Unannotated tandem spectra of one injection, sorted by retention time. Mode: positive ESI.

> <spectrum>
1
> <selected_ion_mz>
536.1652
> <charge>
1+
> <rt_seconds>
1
        mz      Abund
---------------------
  503.1069        179
  429.0907         51
  415.0367        323
  359.0286        109
  299.0619        999
  281.0504        140
  239.0960         86
  223.0645         50
  167.0555        162
  149.0449         98

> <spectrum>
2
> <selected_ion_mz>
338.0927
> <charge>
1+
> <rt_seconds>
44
        mz      Abund
---------------------
  312.7701         63
  158.8992         79
  119.1404         51
   74.0971        999

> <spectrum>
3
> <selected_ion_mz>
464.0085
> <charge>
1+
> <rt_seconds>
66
        mz      Abund
---------------------
  431.0889         54
  310.1238         71
  280.0934        192
  258.8626         33
  258.1100         78
  185.0776         42
  184.0735        999
  104.1077         86
   86.0977         37
   70.9376        488

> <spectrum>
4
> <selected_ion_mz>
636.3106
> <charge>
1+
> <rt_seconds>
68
        mz      Abund
---------------------
  636.3154        276
  604.2866        155
  545.2131         90
  421.2198         33
  184.0736        999
  133.0861         11
  104.1075         16
   89.0603         12
   86.0971         26
   70.9244         15

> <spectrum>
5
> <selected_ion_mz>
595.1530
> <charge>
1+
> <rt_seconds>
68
        mz      Abund
---------------------
  595.1541        162
  545.1620        146
  537.1956         81
  456.0701         16
  361.2094         51
  338.0510        136
  280.0924        999
  221.0188         46
  184.0737         97
  104.1075        208

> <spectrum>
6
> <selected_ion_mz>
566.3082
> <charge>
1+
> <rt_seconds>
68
        mz      Abund
---------------------
  566.3099        270
  545.1597         11
  537.1955         19
  280.0923        152
  221.0188         16
  184.0736        999
  104.1075         65

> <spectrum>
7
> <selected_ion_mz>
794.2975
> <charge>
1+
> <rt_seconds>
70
        mz      Abund
---------------------
  794.2960         21
  776.4353         33
  537.1954        966
  361.2094         63
  280.0923        999
  272.1255         29
  185.0770         19
  184.0735        939
  104.1075        382
   86.0971         43

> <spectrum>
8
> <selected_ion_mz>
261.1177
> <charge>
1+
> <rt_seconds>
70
        mz      Abund
---------------------
  193.0836         59
  187.0811         11
  127.0046         19
  107.1151        181
  106.1122        127
  105.1108        999
  104.1076        720

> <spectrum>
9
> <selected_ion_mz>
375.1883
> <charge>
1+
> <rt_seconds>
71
        mz      Abund
---------------------
  258.1105        999
  184.0736        134
  118.0867         18
  104.1076        140

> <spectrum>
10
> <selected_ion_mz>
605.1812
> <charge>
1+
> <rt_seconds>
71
        mz      Abund
---------------------
  559.1643         43
  546.2148         45
  537.1954        486
  456.0740        187
  348.0795         36
  280.0923        999
  184.0737         62
  104.1075        391
   86.0969         37
   71.0326         50

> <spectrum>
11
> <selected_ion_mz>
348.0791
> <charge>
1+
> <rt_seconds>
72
        mz      Abund
---------------------
  302.0742         11
  288.9937         16
  280.0924        999
  221.0188        106
  198.9745         42
  184.0738         17
  104.1075        175
   86.0971         12

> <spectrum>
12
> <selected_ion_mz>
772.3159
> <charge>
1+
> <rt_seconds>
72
        mz      Abund
---------------------
  589.3905         16
  582.3008         27
  515.2136        687
  361.2101         37
  280.0929         15
  258.1105        999
  185.0766         12
  184.0736        522
  104.1075         88
   86.0973         16

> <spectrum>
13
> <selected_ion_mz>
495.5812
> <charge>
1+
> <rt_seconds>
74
        mz      Abund
---------------------
  338.0513         37
  281.0963         17
  280.0923        443
  221.0191         80
  198.0892         15
  185.0772         64
  184.0736        999
  105.1109         13
  104.1076        217
   86.0976         16

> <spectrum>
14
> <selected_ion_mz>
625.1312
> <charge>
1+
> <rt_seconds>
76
        mz      Abund
---------------------
  595.1542        204
  575.1320         87
  545.1620        102
  537.1954        125
  281.0945         90
  280.0923        999
  221.0186         91
  185.0767         93
  184.0736        734
  104.1075        382

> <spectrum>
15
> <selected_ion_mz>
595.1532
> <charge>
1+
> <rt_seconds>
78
        mz      Abund
---------------------
  595.1540        169
  545.1619        132
  537.1955         79
  456.0697         19
  361.2104         55
  338.0509        139
  280.0924        999
  221.0188         48
  184.0735         42
  104.1075        228

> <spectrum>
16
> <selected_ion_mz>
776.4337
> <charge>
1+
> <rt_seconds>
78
        mz      Abund
---------------------
  759.4303         53
  718.3406         35
  280.0915         71
  258.1120         11
  185.0772        133
  184.0735        999
  104.1076        104
   86.0971         35

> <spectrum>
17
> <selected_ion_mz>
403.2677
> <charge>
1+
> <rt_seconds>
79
        mz      Abund
---------------------
  258.1104        999
  184.0735        292
  104.1076        130

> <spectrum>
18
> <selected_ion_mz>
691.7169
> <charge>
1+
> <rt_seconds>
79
        mz      Abund
---------------------
  643.8200         36
  589.1346        127
  537.1959        311
  493.4083         29
  450.0588         44
  280.0923        998
  244.1197         30
  221.0191         53
  184.0737        313
  104.1075        999

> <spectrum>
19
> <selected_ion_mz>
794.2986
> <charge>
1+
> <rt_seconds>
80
        mz      Abund
---------------------
  794.2958         53
  724.0309         17
  723.9241         19
  537.1954        982
  361.2103         55
  280.0923        999
  185.0775         23
  184.0735        637
  104.1076        499
   86.0973         19

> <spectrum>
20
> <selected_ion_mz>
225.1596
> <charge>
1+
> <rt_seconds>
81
        mz      Abund
---------------------
  207.1543         54
  165.0097         64
   69.0455        999

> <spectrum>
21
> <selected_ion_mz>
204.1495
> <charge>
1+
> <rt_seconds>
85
        mz      Abund
---------------------
  204.1479        999
  198.9948         20
  180.9844        192
  169.0868         16
  162.9738        109
  143.1553         14
  104.0711        748
   86.0975         15
   84.9605         73
   56.0504         24

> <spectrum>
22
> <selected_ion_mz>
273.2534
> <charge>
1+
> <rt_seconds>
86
        mz      Abund
---------------------
  228.1963        999
  228.1603        208
  213.1681        378
  211.1704         90
  210.1493        194
  193.1591        112
  184.0742        101
  175.1475        115
  152.1207         92
   56.9903         79

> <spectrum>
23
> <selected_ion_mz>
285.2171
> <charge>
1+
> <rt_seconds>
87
        mz      Abund
---------------------
  285.2172        999
  225.1601        102
  157.1227         15
   69.0456         74

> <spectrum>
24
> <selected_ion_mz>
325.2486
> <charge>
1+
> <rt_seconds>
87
        mz      Abund
---------------------
  325.2495        999
  241.1552          7
  185.0771          7
  184.0735        122
  104.1075         27
   70.9373         45
   69.0460          6

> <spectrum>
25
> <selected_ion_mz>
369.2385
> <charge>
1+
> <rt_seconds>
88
        mz      Abund
---------------------
  369.2386        999
  337.2489         31
  337.2135          8
  309.2184         33
  309.1815         11
  283.1637          6
  223.1443         36
  184.0735        144
  104.1075          7
   69.0459         11

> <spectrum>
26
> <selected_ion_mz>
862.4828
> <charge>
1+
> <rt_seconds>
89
        mz      Abund
---------------------
  862.4810        724
  844.4846         23
  803.4075        407
  794.4442         25
  744.3788         45
  679.4189         70
  652.3156         22
  184.0735        999
  104.1079         67
   86.0973        123

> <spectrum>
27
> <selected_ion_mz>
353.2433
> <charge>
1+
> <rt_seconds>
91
        mz      Abund
---------------------
  353.2435        999
  184.0735        133
   70.9812         20

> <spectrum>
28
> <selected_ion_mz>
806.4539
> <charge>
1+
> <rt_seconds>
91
        mz      Abund
---------------------
  806.4541        253
  788.4008         12
  747.3830        163
  723.8730         13
  702.3933         62
  623.3885         80
  184.0736        999
  104.1075         16
   86.0972         48

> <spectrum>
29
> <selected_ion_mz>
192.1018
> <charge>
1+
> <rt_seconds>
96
        mz      Abund
---------------------
  192.1021        999
  133.0648         20
   96.0002          9
   70.9685        148

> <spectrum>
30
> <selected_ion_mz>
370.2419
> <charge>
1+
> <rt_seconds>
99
        mz      Abund
---------------------
  370.2420        999
  309.3397         40
  201.9452         34
   77.0054         32
   72.8967         31
   71.0592        400
   71.0551         79

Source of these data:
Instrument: Q Exactive
Study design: LC-MS/MS data from mouse whole brain lipid extracts and lipid standard mixes were acquired to support FDR-controlled metabolite annotation for imaging mass spectrometry. The runs differ mainly in collision energy and sample type (brain extract vs standard mix).
Sample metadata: material: lipid standard mix; run type: standard
Title: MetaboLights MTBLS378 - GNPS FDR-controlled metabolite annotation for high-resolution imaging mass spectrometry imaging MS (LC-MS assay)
